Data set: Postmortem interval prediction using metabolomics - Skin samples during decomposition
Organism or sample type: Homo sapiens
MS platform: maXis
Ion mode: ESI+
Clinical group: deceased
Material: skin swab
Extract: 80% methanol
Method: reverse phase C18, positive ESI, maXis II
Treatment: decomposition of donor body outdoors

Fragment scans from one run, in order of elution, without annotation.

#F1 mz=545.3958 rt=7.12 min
```
96.081 = 72
99.067 = 72
117.081 = 118
130.049 = 72
175.120 = 68
233.076 = 174
233.163 = 67
267.125 = 68
337.105 = 615
360.210 = 73
377.300 = 71
542.078 = 68
543.355 = 100
545.394 = 1000
```

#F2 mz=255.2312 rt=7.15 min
```
97.100 = 452
111.084 = 304
111.113 = 222
127.117 = 319
139.115 = 382
163.083 = 222
181.155 = 307
196.171 = 256
199.158 = 222
219.215 = 352
237.181 = 315
237.228 = 1000
238.224 = 285
255.228 = 656
```

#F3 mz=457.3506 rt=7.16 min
```
110.107 = 55
161.064 = 79
181.119 = 57
227.141 = 51
228.142 = 88
261.134 = 51
271.080 = 49
271.157 = 55
325.263 = 92
325.298 = 100
411.306 = 64
437.291 = 45
455.339 = 167
457.351 = 1000
```

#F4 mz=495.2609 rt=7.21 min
```
191.187 = 44
215.130 = 46
223.084 = 66
283.181 = 46
293.140 = 45
383.130 = 94
384.146 = 50
439.204 = 220
440.196 = 86
453.302 = 44
475.332 = 53
493.263 = 75
493.334 = 217
495.254 = 1000
```

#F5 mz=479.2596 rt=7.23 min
```
165.085 = 143
206.196 = 87
207.100 = 189
208.108 = 91
279.249 = 99
321.238 = 85
416.265 = 115
423.173 = 89
461.325 = 128
462.316 = 128
477.235 = 159
477.308 = 124
477.352 = 175
479.253 = 1000
```

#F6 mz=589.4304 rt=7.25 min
```
85.027 = 14
209.125 = 14
261.109 = 24
267.180 = 14
284.268 = 15
317.170 = 36
337.103 = 15
411.282 = 14
411.367 = 101
412.351 = 19
429.375 = 35
443.310 = 18
587.390 = 15
589.427 = 1000
```

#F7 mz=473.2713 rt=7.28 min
```
161.125 = 244
184.998 = 254
203.020 = 273
259.081 = 423
287.076 = 281
315.127 = 285
343.133 = 250
371.202 = 358
372.201 = 300
411.329 = 267
412.320 = 242
455.345 = 504
471.335 = 1000
473.265 = 363
```

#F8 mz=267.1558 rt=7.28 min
```
95.085 = 83
135.093 = 112
149.135 = 56
210.122 = 83
213.107 = 122
248.243 = 102
249.206 = 81
251.245 = 70
265.237 = 77
267.154 = 1000
```

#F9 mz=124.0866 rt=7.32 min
```
123.098 = 182
124.068 = 151
124.089 = 1000
```

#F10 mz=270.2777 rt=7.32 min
```
125.051 = 55
143.101 = 40
149.117 = 53
228.171 = 49
229.206 = 82
251.196 = 117
268.150 = 42
270.278 = 1000
```

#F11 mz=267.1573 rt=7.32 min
```
125.060 = 88
213.211 = 158
250.248 = 67
265.118 = 63
267.155 = 1000
```

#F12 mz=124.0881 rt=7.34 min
```
124.089 = 1000
```

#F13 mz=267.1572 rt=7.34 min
```
116.973 = 145
165.053 = 90
213.138 = 93
223.193 = 157
251.252 = 70
267.156 = 1000
```

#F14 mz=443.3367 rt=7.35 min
```
95.037 = 123
101.059 = 121
187.114 = 116
187.145 = 215
189.165 = 116
241.135 = 113
297.286 = 112
315.069 = 121
315.102 = 220
352.239 = 127
409.307 = 156
424.369 = 112
441.317 = 341
443.333 = 1000
```

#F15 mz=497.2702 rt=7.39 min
```
113.114 = 85
147.112 = 85
177.125 = 111
183.174 = 107
213.079 = 82
277.218 = 260
295.228 = 301
328.239 = 81
377.313 = 136
459.295 = 86
495.264 = 325
495.323 = 135
495.364 = 113
497.272 = 1000
```

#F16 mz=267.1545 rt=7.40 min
```
109.102 = 52
137.133 = 94
145.089 = 119
185.010 = 89
249.145 = 77
250.133 = 83
265.136 = 85
267.154 = 1000
```

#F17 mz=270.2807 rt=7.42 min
```
102.092 = 78
116.108 = 57
121.107 = 28
123.113 = 32
141.096 = 41
156.177 = 67
164.156 = 54
209.210 = 32
233.061 = 61
233.236 = 52
251.207 = 50
251.238 = 41
252.225 = 40
270.279 = 1000
```

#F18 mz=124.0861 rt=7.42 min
```
95.085 = 280
102.943 = 1000
```

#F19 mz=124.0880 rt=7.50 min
```
114.116 = 66
124.086 = 1000
```

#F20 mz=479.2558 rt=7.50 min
```
123.037 = 113
136.996 = 113
159.117 = 132
183.107 = 185
225.106 = 109
255.222 = 116
285.228 = 106
423.205 = 199
459.322 = 172
461.373 = 149
476.326 = 106
477.272 = 121
477.346 = 300
479.263 = 1000
```

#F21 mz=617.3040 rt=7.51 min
```
167.068 = 31
179.070 = 58
195.060 = 39
259.026 = 64
269.134 = 118
315.099 = 173
316.102 = 52
331.098 = 58
343.168 = 29
389.158 = 41
543.222 = 56
543.346 = 35
615.428 = 80
617.304 = 1000
```

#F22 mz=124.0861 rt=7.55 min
```
123.040 = 76
123.079 = 88
124.045 = 57
124.066 = 239
124.088 = 1000
```

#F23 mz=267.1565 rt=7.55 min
```
163.162 = 27
166.094 = 125
209.194 = 94
249.149 = 113
265.271 = 78
267.155 = 1000
```

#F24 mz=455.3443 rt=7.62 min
```
105.071 = 448
161.135 = 797
177.061 = 1000
183.158 = 454
185.129 = 558
223.042 = 571
241.124 = 411
253.067 = 473
269.067 = 988
325.134 = 767
437.329 = 724
439.350 = 797
453.302 = 515
453.339 = 712
```

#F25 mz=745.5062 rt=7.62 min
```
164.152 = 392
191.187 = 385
199.090 = 419
237.123 = 412
239.131 = 412
365.128 = 554
428.279 = 487
433.322 = 1000
457.294 = 419
477.203 = 547
741.493 = 412
742.579 = 541
743.459 = 777
743.574 = 473
```

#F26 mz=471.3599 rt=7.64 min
```
183.085 = 42
201.135 = 41
215.130 = 40
248.176 = 40
261.106 = 64
271.197 = 77
279.133 = 34
437.359 = 35
451.322 = 46
453.333 = 59
454.314 = 47
454.343 = 38
469.352 = 217
471.362 = 1000
```

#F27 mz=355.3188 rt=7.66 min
```
83.091 = 848
98.105 = 924
111.114 = 984
153.122 = 1000
170.100 = 1000
171.166 = 772
173.127 = 712
193.191 = 712
194.096 = 848
207.166 = 803
309.295 = 833
331.301 = 727
333.293 = 863
353.321 = 803
```

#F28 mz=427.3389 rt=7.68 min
```
95.051 = 58
110.095 = 49
175.102 = 42
227.157 = 46
230.207 = 45
239.055 = 51
255.143 = 51
255.192 = 55
257.189 = 53
257.213 = 58
393.346 = 75
407.370 = 65
425.332 = 83
427.335 = 1000
```

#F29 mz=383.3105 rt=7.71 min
```
81.068 = 60
95.968 = 73
107.088 = 78
125.059 = 80
157.098 = 66
159.121 = 84
177.130 = 60
225.142 = 71
239.147 = 83
263.163 = 62
360.192 = 74
381.160 = 66
381.340 = 133
383.311 = 1000
```

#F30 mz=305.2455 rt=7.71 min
```
125.096 = 443
145.094 = 1000
250.197 = 787
289.267 = 820
303.160 = 623
303.189 = 180
```

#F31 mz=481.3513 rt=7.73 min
```
95.084 = 39
123.095 = 47
149.072 = 42
189.106 = 100
195.095 = 38
279.219 = 44
297.180 = 45
306.188 = 39
321.326 = 38
438.279 = 36
439.323 = 37
479.337 = 36
479.380 = 53
481.349 = 1000
```

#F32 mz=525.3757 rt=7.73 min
```
203.182 = 59
207.102 = 49
211.085 = 82
213.150 = 46
217.160 = 51
225.114 = 59
235.164 = 47
267.129 = 56
283.154 = 59
284.302 = 45
313.267 = 58
328.206 = 51
523.365 = 748
525.377 = 1000
```

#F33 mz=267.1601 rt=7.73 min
```
95.030 = 155
95.068 = 289
109.064 = 296
111.090 = 528
149.126 = 303
163.156 = 394
177.166 = 422
208.040 = 211
227.229 = 324
247.172 = 380
247.245 = 190
248.236 = 683
265.144 = 253
265.251 = 1000
```

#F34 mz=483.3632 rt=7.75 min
```
121.099 = 37
125.095 = 68
176.133 = 39
185.110 = 35
189.110 = 101
227.116 = 58
271.245 = 38
325.279 = 35
425.327 = 58
466.353 = 42
481.134 = 34
481.265 = 42
481.353 = 487
483.366 = 1000
```

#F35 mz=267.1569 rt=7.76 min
```
121.103 = 102
123.071 = 60
187.149 = 108
197.123 = 30
223.151 = 67
223.182 = 46
243.043 = 282
247.248 = 92
250.109 = 76
265.254 = 99
267.153 = 1000
```

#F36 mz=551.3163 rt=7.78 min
```
181.094 = 58
239.074 = 60
337.115 = 59
338.091 = 54
353.231 = 63
393.205 = 52
393.334 = 64
449.235 = 50
477.255 = 72
549.289 = 110
549.324 = 52
549.382 = 110
549.421 = 84
551.314 = 1000
```

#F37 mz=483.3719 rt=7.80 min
```
95.086 = 330
97.099 = 136
123.046 = 158
125.102 = 144
133.090 = 118
156.105 = 136
171.103 = 320
179.108 = 114
189.107 = 144
207.109 = 178
240.249 = 120
429.375 = 160
468.385 = 138
481.341 = 1000
```

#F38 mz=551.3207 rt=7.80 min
```
99.047 = 55
136.079 = 53
303.011 = 44
319.184 = 48
337.029 = 54
375.184 = 53
383.204 = 48
421.191 = 87
449.237 = 110
478.246 = 78
495.265 = 78
549.308 = 107
549.370 = 164
551.313 = 1000
```

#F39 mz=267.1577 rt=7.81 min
```
141.119 = 964
209.148 = 714
213.138 = 1000
247.221 = 696
248.260 = 839
265.145 = 893
```

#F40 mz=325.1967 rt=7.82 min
```
95.089 = 45
157.122 = 35
173.107 = 47
175.121 = 35
177.168 = 41
182.156 = 41
199.172 = 41
217.189 = 44
265.251 = 38
269.146 = 37
323.091 = 57
323.170 = 44
323.255 = 51
325.197 = 1000
```

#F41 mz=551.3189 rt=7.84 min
```
124.082 = 72
136.120 = 73
293.179 = 103
439.195 = 89
451.270 = 175
477.212 = 116
477.250 = 76
486.356 = 77
495.243 = 85
531.403 = 81
549.323 = 308
549.374 = 539
549.440 = 90
551.320 = 1000
```

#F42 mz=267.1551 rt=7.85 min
```
154.124 = 579
249.127 = 1000
249.265 = 334
251.163 = 281
```

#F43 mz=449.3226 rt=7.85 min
```
81.071 = 54
95.036 = 76
109.095 = 72
177.168 = 65
187.107 = 58
229.159 = 55
233.122 = 56
263.046 = 59
281.233 = 58
395.252 = 61
411.392 = 52
431.318 = 67
447.346 = 79
449.324 = 1000
```

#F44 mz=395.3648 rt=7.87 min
```
105.060 = 85
121.093 = 85
123.118 = 98
139.897 = 88
159.121 = 140
187.151 = 212
189.170 = 129
201.150 = 126
213.166 = 148
217.185 = 91
243.204 = 141
248.222 = 92
329.329 = 129
395.362 = 1000
```

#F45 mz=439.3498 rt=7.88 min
```
137.136 = 221
143.111 = 270
157.090 = 179
163.105 = 173
173.095 = 200
175.144 = 312
183.098 = 185
217.154 = 215
233.150 = 339
283.226 = 285
419.350 = 209
421.353 = 1000
437.315 = 327
437.343 = 497
```

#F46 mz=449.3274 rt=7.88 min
```
110.106 = 218
111.044 = 222
143.089 = 147
155.088 = 169
245.234 = 153
303.228 = 147
343.263 = 163
345.274 = 176
352.080 = 189
387.334 = 147
395.326 = 150
447.332 = 173
447.361 = 160
449.322 = 1000
```

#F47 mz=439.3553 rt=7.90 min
```
107.091 = 261
119.077 = 195
163.113 = 228
191.180 = 301
214.134 = 304
219.187 = 225
229.149 = 292
295.193 = 225
403.352 = 301
421.348 = 438
423.368 = 216
437.284 = 198
437.299 = 219
439.349 = 1000
```

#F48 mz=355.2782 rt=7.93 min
```
99.038 = 124
131.081 = 143
169.105 = 112
243.219 = 86
284.265 = 101
287.233 = 107
296.294 = 114
313.295 = 124
331.268 = 93
331.295 = 164
331.323 = 93
350.300 = 99
353.290 = 97
355.277 = 1000
```

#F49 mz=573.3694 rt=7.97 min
```
165.015 = 174
183.030 = 91
211.028 = 114
257.029 = 1000
258.033 = 120
261.109 = 86
313.093 = 425
314.096 = 86
337.093 = 87
365.135 = 93
369.146 = 170
370.151 = 86
443.227 = 261
499.295 = 165
```

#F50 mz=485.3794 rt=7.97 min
```
84.032 = 80
107.044 = 76
147.120 = 96
167.094 = 92
208.040 = 77
209.114 = 121
210.123 = 90
227.120 = 77
299.269 = 74
470.348 = 74
470.416 = 96
483.298 = 95
483.358 = 164
485.374 = 1000
```

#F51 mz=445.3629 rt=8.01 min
```
95.080 = 205
142.070 = 187
199.145 = 213
233.126 = 187
315.106 = 326
317.101 = 210
371.258 = 207
389.135 = 225
399.312 = 213
426.346 = 207
427.349 = 317
443.286 = 271
443.337 = 591
445.359 = 1000
```

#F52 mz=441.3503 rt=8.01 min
```
95.083 = 432
121.100 = 268
123.097 = 272
157.097 = 376
169.092 = 385
189.124 = 324
267.165 = 282
293.225 = 329
325.216 = 272
383.325 = 272
425.319 = 427
425.347 = 460
439.291 = 277
439.359 = 1000
```

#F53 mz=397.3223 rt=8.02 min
```
95.090 = 404
98.109 = 257
159.112 = 633
164.147 = 211
189.164 = 225
227.195 = 353
240.150 = 243
275.277 = 229
311.294 = 243
316.306 = 225
339.085 = 234
377.282 = 317
381.295 = 275
395.362 = 1000
```

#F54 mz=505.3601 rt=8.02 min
```
141.047 = 769
159.100 = 677
165.128 = 1000
175.151 = 769
249.062 = 831
257.204 = 846
267.135 = 923
277.178 = 862
288.231 = 723
356.277 = 969
465.343 = 692
469.311 = 892
489.396 = 908
502.264 = 831
```

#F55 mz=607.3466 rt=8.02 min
```
95.088 = 207
119.086 = 181
124.094 = 292
220.181 = 192
283.210 = 181
366.157 = 292
407.189 = 175
471.362 = 181
475.357 = 192
497.306 = 175
552.290 = 219
605.292 = 271
605.417 = 618
607.352 = 1000
```

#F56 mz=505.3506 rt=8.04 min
```
189.037 = 53
191.094 = 60
239.136 = 44
241.069 = 54
241.229 = 44
265.083 = 41
270.098 = 42
303.219 = 45
313.204 = 45
342.310 = 44
353.243 = 57
463.332 = 60
503.356 = 164
505.351 = 1000
```

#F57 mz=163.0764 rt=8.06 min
```
105.035 = 165
105.071 = 74
124.081 = 128
163.072 = 1000
```

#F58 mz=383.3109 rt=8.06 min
```
95.054 = 181
98.985 = 178
109.071 = 178
127.116 = 195
177.151 = 151
183.161 = 168
242.190 = 178
267.238 = 164
366.321 = 141
367.321 = 107
381.286 = 144
381.343 = 181
381.372 = 124
383.313 = 1000
```

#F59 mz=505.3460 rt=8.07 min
```
99.041 = 79
109.060 = 51
179.176 = 55
190.104 = 86
200.167 = 80
207.109 = 51
261.219 = 70
388.237 = 63
463.339 = 64
463.364 = 76
467.246 = 53
467.287 = 54
502.286 = 51
505.352 = 1000
```

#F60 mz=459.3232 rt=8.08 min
```
95.080 = 28
96.018 = 30
123.068 = 27
123.107 = 24
139.077 = 29
221.179 = 28
313.185 = 32
393.347 = 31
411.366 = 37
439.357 = 113
457.244 = 30
457.321 = 61
457.362 = 102
459.322 = 1000
```

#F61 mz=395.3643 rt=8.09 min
```
88.033 = 505
98.072 = 495
139.133 = 562
145.099 = 667
147.101 = 724
159.111 = 495
163.148 = 648
177.107 = 533
251.177 = 781
267.263 = 533
285.250 = 562
295.244 = 685
393.339 = 1000
393.375 = 733
```

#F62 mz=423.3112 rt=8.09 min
```
89.064 = 154
151.109 = 107
162.968 = 163
180.987 = 195
217.203 = 101
237.057 = 141
268.244 = 99
285.124 = 159
293.123 = 124
297.236 = 98
299.240 = 124
349.274 = 130
353.280 = 146
423.315 = 1000
```

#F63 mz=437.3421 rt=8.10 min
```
149.100 = 809
171.100 = 745
185.135 = 532
209.076 = 713
214.133 = 489
223.160 = 1000
244.173 = 532
263.184 = 649
273.176 = 532
293.289 = 553
418.374 = 553
419.304 = 521
419.352 = 596
422.366 = 575
```

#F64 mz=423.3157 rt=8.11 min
```
107.080 = 257
142.112 = 252
180.986 = 1000
187.148 = 229
189.144 = 248
200.966 = 248
203.042 = 252
203.164 = 266
239.143 = 257
275.271 = 262
284.230 = 276
297.100 = 238
404.351 = 252
421.298 = 663
```

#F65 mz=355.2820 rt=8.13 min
```
95.002 = 143
99.078 = 219
254.294 = 159
261.185 = 116
296.293 = 133
313.137 = 213
331.306 = 352
331.913 = 213
332.326 = 133
333.289 = 272
353.241 = 116
353.299 = 130
353.347 = 126
355.287 = 1000
```

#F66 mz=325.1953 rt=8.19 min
```
95.087 = 135
123.121 = 78
137.129 = 81
158.163 = 111
179.177 = 81
256.248 = 257
267.268 = 206
282.266 = 109
285.264 = 322
285.284 = 228
289.254 = 95
323.263 = 117
323.317 = 133
325.194 = 1000
```

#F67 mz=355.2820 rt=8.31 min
```
209.131 = 79
215.139 = 134
225.129 = 157
313.264 = 102
314.258 = 175
335.332 = 210
337.353 = 64
353.257 = 90
353.326 = 137
353.364 = 93
355.278 = 1000
```

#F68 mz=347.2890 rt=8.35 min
```
215.184 = 152
289.122 = 81
306.973 = 92
329.225 = 96
347.292 = 1000
```

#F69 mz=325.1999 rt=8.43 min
```
125.138 = 1000
159.122 = 658
190.008 = 607
209.154 = 607
269.203 = 493
278.192 = 468
303.162 = 468
306.256 = 911
307.300 = 557
308.211 = 582
323.118 = 418
323.145 = 506
323.252 = 620
323.332 = 519
```

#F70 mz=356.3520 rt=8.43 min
```
163.077 = 132
167.181 = 181
191.095 = 151
222.043 = 158
265.149 = 128
265.236 = 188
311.320 = 155
311.353 = 138
313.222 = 76
322.323 = 161
338.351 = 151
339.312 = 197
356.348 = 1000
```

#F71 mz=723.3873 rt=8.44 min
```
437.222 = 39
465.211 = 39
467.361 = 44
521.259 = 40
555.213 = 58
611.253 = 39
667.295 = 46
667.337 = 125
720.481 = 40
721.303 = 37
721.365 = 73
721.417 = 126
721.487 = 62
723.395 = 1000
```

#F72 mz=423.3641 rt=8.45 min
```
97.106 = 418
147.119 = 763
149.136 = 479
163.142 = 424
174.148 = 472
175.119 = 781
180.987 = 879
191.177 = 527
231.165 = 642
237.062 = 703
269.213 = 594
327.253 = 691
421.318 = 1000
421.350 = 491
```

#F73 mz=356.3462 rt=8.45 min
```
101.058 = 754
102.132 = 1000
111.106 = 565
135.125 = 754
156.108 = 739
222.058 = 826
321.302 = 478
338.353 = 696
354.068 = 420
354.348 = 550
```

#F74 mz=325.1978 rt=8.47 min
```
137.137 = 29
203.133 = 219
209.123 = 102
213.165 = 119
323.152 = 126
323.305 = 92
325.197 = 1000
```

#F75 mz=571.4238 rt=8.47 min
```
183.103 = 147
227.100 = 214
227.134 = 221
311.178 = 134
371.243 = 143
383.264 = 149
383.314 = 500
384.304 = 199
384.321 = 177
427.302 = 1000
428.302 = 201
553.399 = 487
554.402 = 171
569.422 = 353
```

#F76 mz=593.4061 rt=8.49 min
```
255.240 = 83
279.248 = 107
297.236 = 136
309.326 = 106
355.262 = 78
383.328 = 96
405.334 = 110
406.337 = 77
533.394 = 81
590.420 = 230
590.455 = 90
591.356 = 147
591.443 = 208
593.404 = 1000
```

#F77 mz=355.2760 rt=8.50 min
```
107.063 = 897
183.117 = 485
195.137 = 985
222.061 = 500
251.182 = 941
275.271 = 647
279.207 = 573
313.257 = 618
319.253 = 721
335.256 = 382
338.349 = 603
353.373 = 1000
```

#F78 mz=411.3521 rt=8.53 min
```
135.116 = 75
187.154 = 49
189.094 = 76
201.154 = 49
206.209 = 52
215.175 = 49
243.181 = 64
257.188 = 71
299.251 = 52
393.328 = 129
395.353 = 84
409.281 = 114
409.342 = 131
411.354 = 1000
```

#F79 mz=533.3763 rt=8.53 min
```
105.072 = 146
110.077 = 151
111.039 = 95
212.152 = 129
260.221 = 103
277.125 = 123
277.176 = 99
288.089 = 89
329.085 = 107
367.302 = 113
498.333 = 89
531.347 = 119
531.405 = 204
533.371 = 1000
```

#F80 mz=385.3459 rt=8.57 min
```
95.079 = 177
105.074 = 494
112.121 = 190
125.140 = 203
136.092 = 199
149.135 = 206
159.120 = 301
173.133 = 288
177.090 = 196
191.151 = 190
213.175 = 212
237.223 = 203
367.344 = 440
385.341 = 1000
```

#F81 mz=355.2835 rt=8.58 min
```
188.115 = 118
281.268 = 77
353.287 = 94
353.335 = 87
353.736 = 43
355.287 = 1000
```

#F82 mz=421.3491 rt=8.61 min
```
109.100 = 429
111.073 = 714
165.080 = 444
177.140 = 421
180.961 = 962
180.989 = 1000
181.146 = 436
193.159 = 511
199.004 = 737
218.161 = 436
327.279 = 398
351.260 = 526
405.428 = 496
419.343 = 714
```

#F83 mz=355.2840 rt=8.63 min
```
97.090 = 113
156.180 = 124
185.130 = 97
230.144 = 59
279.231 = 115
309.272 = 83
332.310 = 131
339.321 = 72
353.279 = 160
355.279 = 1000
```

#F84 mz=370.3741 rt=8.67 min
```
114.090 = 760
137.136 = 774
163.143 = 1000
227.158 = 577
262.253 = 802
268.262 = 535
353.358 = 549
356.325 = 338
367.136 = 296
368.112 = 324
368.304 = 662
368.368 = 605
368.407 = 253
368.436 = 676
```

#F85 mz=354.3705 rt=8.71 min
```
171.117 = 121
212.154 = 29
284.271 = 130
284.298 = 123
285.267 = 77
337.330 = 68
352.163 = 133
352.354 = 75
354.368 = 1000
```

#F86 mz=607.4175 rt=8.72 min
```
123.111 = 91
151.006 = 125
173.136 = 104
197.080 = 188
237.081 = 96
266.189 = 98
287.233 = 96
367.149 = 101
423.365 = 1000
590.410 = 93
604.445 = 170
605.418 = 248
605.479 = 121
607.422 = 732
```

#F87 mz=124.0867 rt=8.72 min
```
124.034 = 72
124.052 = 107
124.087 = 1000
```

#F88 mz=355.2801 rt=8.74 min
```
149.099 = 125
167.175 = 78
173.086 = 100
199.119 = 119
233.214 = 156
245.111 = 134
255.094 = 94
271.252 = 203
279.197 = 125
299.264 = 106
353.242 = 100
353.302 = 109
355.279 = 1000
```

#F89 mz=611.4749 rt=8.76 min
```
99.033 = 172
184.134 = 216
213.179 = 172
295.193 = 256
383.304 = 164
411.343 = 276
423.224 = 202
423.357 = 1000
424.311 = 338
424.382 = 284
441.333 = 159
468.343 = 164
608.320 = 184
609.471 = 226
```

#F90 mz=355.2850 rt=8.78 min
```
162.210 = 373
184.174 = 707
190.137 = 533
203.014 = 200
205.164 = 1000
215.177 = 507
231.214 = 426
241.151 = 480
284.297 = 640
313.313 = 853
353.263 = 546
353.299 = 400
```

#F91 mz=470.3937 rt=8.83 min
```
111.105 = 95
123.117 = 96
199.140 = 84
237.051 = 89
271.204 = 112
272.214 = 117
325.204 = 90
411.349 = 161
429.308 = 90
429.367 = 1000
430.330 = 123
430.370 = 446
431.376 = 91
468.415 = 153
```
